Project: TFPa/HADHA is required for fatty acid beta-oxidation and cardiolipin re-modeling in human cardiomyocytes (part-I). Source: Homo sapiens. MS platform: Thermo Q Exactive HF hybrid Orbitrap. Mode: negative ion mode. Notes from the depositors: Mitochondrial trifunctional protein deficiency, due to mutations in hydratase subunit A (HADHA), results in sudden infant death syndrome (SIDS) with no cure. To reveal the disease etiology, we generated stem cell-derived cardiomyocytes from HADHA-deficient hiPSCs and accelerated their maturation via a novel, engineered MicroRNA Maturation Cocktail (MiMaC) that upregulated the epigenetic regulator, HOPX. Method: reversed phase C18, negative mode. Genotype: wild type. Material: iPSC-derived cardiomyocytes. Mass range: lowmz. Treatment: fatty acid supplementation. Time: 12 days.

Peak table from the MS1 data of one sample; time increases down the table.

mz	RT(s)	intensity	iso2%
212.1305	361	8.5e5	-
599.4897	361	2.3e5	-
211.2292	361	1.9e5	-
212.9248	361	1.6e5	-
928.6280	362	2.3e5	-
383.1746	362	2.3e5	-
114.9350	362	1.8e5	-
586.5171	362	1.8e5	-
211.6561	362	1.5e5	-
606.5475	362	1.5e5	-
198.6429	362	1.3e5	-
239.0951	362	1.2e5	-
612.5325	363	5.7e5	-
304.2465	363	1.4e5	-
119.0238	363	2.2e5	-
208.3507	363	1.6e5	-
215.8968	363	1.6e5	-
914.6117	363	2.4e5	-
709.5208	363	1.5e5	-
240.0588	363	1.4e5	-
215.8997	363	1.4e5	-
929.6308	363	1.3e5	-
258.2518	363	1.3e5	-
578.4172	363	1.2e5	-
587.5117	363	1.2e5	-
165.0399	364	7.9e5	-
313.0785	364	5.1e5	-
223.0278	364	4.9e5	-
585.5138	364	3.4e5	-
714.5446	364	2.8e5	-
822.5792	364	2.6e5	-
820.5894	364	2.0e5	-
121.0395	364	1.7e5	-
549.5363	364	1.6e5	-
256.0829	364	1.3e5	-
241.0564	364	1.2e5	-
872.6400	365	8.0e5	18
212.0966	365	1.4e5	-
117.0446	365	1.3e5	-
776.5610	366	9.0e5	-
800.5439	366	4.6e5	-
786.5288	366	3.1e5	-
858.6227	366	2.8e5	-
179.6349	366	1.4e5	-
582.5472	366	3.9e5	-
568.5315	366	3.8e5	-
146.9649	366	2.6e5	-
856.6437	366	2.3e5	-
303.2329	366	1.6e5	-
651.4768	366	1.6e5	-
208.3530	366	1.5e5	-
128.0341	366	1.3e5	-
803.5192	366	1.2e5	-
106.0398	367	5.1e5	-
212.0159	368	8.1e5	-
834.5647	368	2.4e5	-
649.5533	368	1.4e5	-
602.5103	369	9.0e5	-
724.5203	369	7.2e5	-
119.0238	369	2.3e5	-
611.4892	369	1.5e5	-
626.5091	369	1.4e5	-
687.5210	369	8.2e5	11
114.9350	369	1.9e5	-
564.5358	370	8.8e5	6
134.8935	370	3.5e5	-
152.6355	370	1.2e5	-
880.6457	370	1.9e5	-
311.1689	370	1.7e5	-
156.1393	370	1.5e5	-
155.0703	370	1.4e5	-
304.2490	370	1.3e5	-
603.5142	371	3.4e5	-
625.5058	371	3.1e5	-
359.1536	371	3.0e5	-
212.0522	371	1.6e5	-
844.4819	371	1.6e5	-
255.0725	371	1.5e5	-
633.5581	371	1.4e5	-
186.1388	371	3.6e5	-
116.9273	371	2.7e5	-
325.1841	371	2.3e5	-
619.4624	371	2.0e5	-
186.1441	371	1.9e5	-
186.3898	371	1.5e5	-
870.6245	371	1.4e5	-
379.2688	371	1.2e5	-
293.1759	372	9.5e5	-
826.5592	372	8.5e5	-
433.3355	372	8.2e5	-
141.0001	372	5.5e5	-
844.6078	372	4.6e5	-
812.5439	372	4.6e5	-
577.4151	372	3.8e5	-
302.0886	372	3.4e5	-
493.3595	372	2.8e5	-
288.0307	372	2.4e5	-
697.4359	372	2.2e5	-
403.3068	372	1.8e5	-
584.5188	372	1.6e5	-
473.2826	372	1.6e5	-
212.1001	372	1.5e5	-
317.1605	372	1.3e5	-
819.6418	372	1.3e5	-
684.4283	372	1.3e5	-
744.9288	372	1.3e5	-
783.5749	372	1.3e5	-
802.5148	372	1.2e5	-
338.1975	372	1.3e5	-
820.5876	373	4.5e5	-
782.5720	373	2.0e5	-
114.9350	373	1.6e5	-
369.1590	373	1.5e5	-
794.5718	373	6.0e5	-
148.0506	373	1.6e5	-
838.5615	374	1.2e5	-
394.2631	374	6.2e5	-
146.9649	374	6.1e5	-
116.9273	374	4.3e5	-
653.5509	374	3.1e5	-
627.4770	374	2.6e5	-
857.6765	374	2.0e5	-
156.9800	374	2.0e5	-
127.0001	375	9.4e5	-
212.0207	375	6.7e5	-
650.5738	375	2.9e5	-
626.5274	375	2.6e5	-
636.5582	375	2.5e5	-
875.6869	375	1.6e5	-
367.2441	375	9.0e5	37
889.7028	375	3.7e5	-
790.5977	375	1.4e5	-
804.6172	376	2.7e5	-
755.5790	376	2.4e5	-
215.8997	376	1.4e5	-
654.5516	376	1.3e5	-
159.9779	376	1.3e5	-
105.0446	376	1.2e5	-
882.6609	377	1.7e5	-
842.6295	377	1.3e5	-
331.2674	377	2.4e5	-
114.9350	377	2.1e5	-
294.1793	378	1.6e5	-
171.0665	378	1.3e5	-
846.5645	378	4.4e5	-
662.5740	378	1.9e5	-
272.0961	378	1.8e5	-
816.6141	378	1.8e5	-
345.1377	378	1.7e5	-
653.4929	378	1.3e5	-
860.5800	378	8.0e5	17
134.8935	378	4.0e5	-
194.6440	378	2.3e5	-
863.5550	378	1.9e5	-
121.0395	378	1.8e5	-
878.5025	378	1.7e5	-
676.5901	378	1.6e5	-
136.8905	378	1.6e5	-
420.3230	378	1.5e5	-
577.4151	378	1.4e5	-
605.4469	378	1.3e5	-
837.5391	378	1.3e5	-
194.6496	378	1.2e5	-
339.1999	378	1.2e5	-
841.5744	378	1.2e5	-
135.0348	379	1.6e5	-
830.6293	379	3.6e5	-
211.2274	379	2.2e5	-
212.9273	379	1.9e5	-
146.0348	379	1.3e5	-
160.9729	379	1.2e5	-
688.5888	380	2.4e5	-
702.6044	380	2.3e5	-
836.5359	380	2.0e5	-
208.3533	381	1.4e5	-
705.5798	381	1.4e5	-
792.6142	382	5.6e5	-
212.0553	382	2.2e5	-
874.6152	382	1.8e5	-
703.5688	382	1.7e5	-
403.3067	382	1.4e5	-
145.0508	382	1.9e5	-
304.2471	382	1.7e5	-
127.0001	383	9.3e5	-
726.5427	383	2.2e5	-
681.4878	383	1.8e5	-
652.5645	383	1.3e5	-
665.5670	383	1.3e5	-
118.0399	383	4.9e5	-
898.6549	383	3.1e5	-
1192.7963	383	3.0e5	24
884.6406	383	1.4e5	-
655.5633	383	2.9e5	-
156.1441	383	2.6e5	-
623.2873	383	2.1e5	-
609.2767	383	2.0e5	-
1132.7739	383	2.0e5	-
637.5530	383	1.9e5	-
156.6370	383	1.9e5	-
648.5678	384	7.2e5	11
152.3894	384	7.1e5	-
155.8933	384	6.6e5	-
152.3934	384	3.6e5	-
155.8974	384	3.3e5	-
152.6403	384	3.1e5	-
721.5412	384	2.7e5	-
647.5855	384	1.9e5	-
156.1481	384	1.7e5	-
152.6441	384	1.5e5	-
149.8824	384	1.4e5	-
664.5641	384	2.9e5	-
770.5330	384	2.4e5	-
785.5518	384	2.3e5	-
1166.7791	384	2.1e5	-
787.5240	384	1.9e5	-
639.5681	384	1.7e5	-
188.9710	384	1.6e5	-
819.6359	384	1.5e5	-
258.2519	384	1.3e5	-
111.0188	384	1.3e5	-
212.1343	385	5.0e5	-
130.0399	385	4.1e5	-
132.0556	385	3.5e5	-
211.2267	385	2.1e5	-
212.9252	385	2.0e5	-
212.0217	385	4.1e5	-
818.6296	385	1.5e5	-
784.5484	386	4.8e5	-
832.6449	386	3.3e5	-
862.5959	386	1.6e5	-
760.5044	386	1.6e5	-
116.9273	386	4.3e5	-
116.0242	386	2.4e5	-
156.0557	386	1.5e5	-
368.2470	387	1.6e5	-
838.5574	387	1.2e5	-
215.8999	387	1.2e5	-
208.3508	387	1.5e5	-
481.3307	387	1.2e5	-
146.9649	388	4.6e5	-
796.5493	388	3.6e5	-
369.2409	388	2.8e5	-
786.5204	388	2.2e5	-
469.4264	388	2.2e5	-
813.5405	388	1.9e5	-
156.9800	388	1.7e5	-
689.5368	388	1.4e5	-
810.5645	388	6.3e5	-
394.2631	388	5.0e5	-
159.9746	388	4.4e5	-
302.0886	388	3.0e5	-
345.1376	388	1.8e5	-
182.1402	388	1.4e5	-
134.8935	389	2.3e5	-
122.0348	389	2.1e5	-
107.0238	389	2.0e5	-
878.5916	389	1.9e5	-
171.0666	389	1.5e5	-
766.5771	389	1.4e5	-
255.0727	389	1.4e5	-
108.0191	389	1.2e5	-
635.5740	390	2.0e5	-
612.5579	390	1.7e5	-
135.0347	390	1.6e5	-
797.5527	390	1.6e5	-
864.5752	390	1.3e5	-
493.3597	391	1.7e5	-
626.5743	391	1.5e5	-
804.5925	391	4.3e5	-
705.5638	391	4.2e5	-
822.6043	391	1.7e5	-
208.3532	391	1.5e5	-
799.5968	391	1.2e5	-
605.4466	392	1.2e5	-
212.0556	392	3.0e5	-
212.0987	392	2.1e5	-
383.1746	392	1.5e5	-
704.5602	393	8.9e5	-
212.1341	393	5.5e5	-
847.6446	393	3.5e5	-
272.0961	393	1.8e5	-
434.3384	393	1.7e5	-
416.2839	393	1.5e5	-
659.5265	393	9.7e5	12
755.5800	393	8.4e5	-
645.5105	393	6.1e5	15
797.6562	393	4.3e5	-
939.6797	393	3.2e5	14
953.6950	393	2.9e5	-
286.1116	393	1.6e5	-
217.9231	393	1.3e5	-
703.5526	394	5.4e5	-
690.5404	394	2.1e5	-
677.5365	394	1.4e5	-
273.9787	394	1.2e5	-
313.0785	394	5.1e5	-
239.0594	394	8.1e5	-
165.0400	394	3.9e5	-
756.5839	394	2.7e5	-
577.4149	394	1.6e5	-
155.0704	394	1.3e5	-
240.0587	394	1.3e5	-
120.0555	395	4.4e5	-
331.2675	395	4.2e5	-
689.5373	395	3.7e5	-
223.0278	395	2.6e5	-
212.0933	395	2.5e5	-
726.5816	395	1.3e5	-
848.6483	395	3.4e5	31
294.1794	395	1.6e5	-
927.6786	395	1.5e5	-
171.1381	395	1.2e5	-
671.5265	396	6.7e5	6
821.6329	396	2.8e5	37
114.9350	396	2.1e5	-
359.1534	396	1.7e5	-
619.4622	396	1.3e5	-
661.4976	396	1.2e5	-
769.6237	397	4.8e5	-
874.6576	397	3.9e5	-
615.5423	397	2.0e5	-
913.6639	397	2.0e5	-
577.5677	397	1.9e5	-
860.6409	397	1.6e5	-
226.0903	397	1.4e5	-
389.2909	397	1.2e5	-
211.2262	397	1.7e5	-
132.3687	397	1.5e5	-
640.5642	398	9.5e5	-
132.3655	398	3.0e5	-
614.5481	398	2.5e5	-
132.6164	398	1.3e5	-
529.6860	398	1.2e5	-
737.5516	398	3.6e5	-
133.0396	398	1.5e5	-
115.9195	399	6.6e5	-
565.4396	399	3.2e5	27
716.5975	399	2.8e5	-
743.6146	399	2.7e5	-
715.5527	399	2.4e5	-
740.6428	399	1.7e5	-
718.5981	399	1.7e5	-
508.3497	399	1.4e5	-
882.6603	399	1.3e5	-
861.6428	399	1.2e5	-
212.1296	399	8.2e5	-
212.0146	399	4.0e5	-
116.0242	399	2.2e5	-
114.9350	399	1.8e5	-
690.5814	400	1.4e5	-
717.6010	400	2.7e5	-
133.0508	400	1.2e5	-
114.9350	402	2.1e5	-
212.0859	402	9.2e5	-
212.1341	402	5.7e5	-
116.9273	402	4.9e5	-
603.4766	402	3.8e5	35
613.5055	402	9.7e5	7
625.5807	402	3.3e5	-
119.9458	402	2.3e5	-
481.3308	402	1.9e5	23
782.5999	402	1.4e5	-
789.5502	402	1.3e5	-
389.2912	402	1.2e5	-
577.5679	403	3.0e5	-
737.5518	403	6.8e5	20
212.9267	404	2.0e5	-
211.2272	404	1.9e5	-
116.9713	404	1.6e5	-
212.0967	404	1.4e5	-
276.9917	404	1.2e5	-
212.0556	404	2.6e5	-
208.3530	404	1.6e5	-
629.4926	405	7.0e5	-
101.9325	405	4.6e5	-
139.0059	406	5.2e5	-
706.5274	406	4.8e5	33
122.0348	406	2.8e5	-
303.2330	406	2.6e5	-
729.5684	406	2.1e5	-
285.2224	406	2.0e5	-
115.0752	406	1.8e5	-
160.9729	406	1.7e5	-
158.0350	406	1.3e5	-
212.1341	406	5.6e5	-
631.4903	406	2.6e5	-
854.5901	406	1.4e5	-
369.1590	406	1.3e5	-
146.0237	406	1.3e5	-
212.0177	407	8.4e5	-
142.0400	407	1.9e5	-
383.1747	407	1.4e5	-
715.5527	407	1.4e5	-
610.5789	408	4.4e5	-
596.5632	408	4.4e5	-
873.7087	408	4.0e5	-
859.6920	408	2.2e5	-
838.5531	408	1.8e5	-
865.5731	408	1.2e5	-
134.8935	408	1.2e5	-
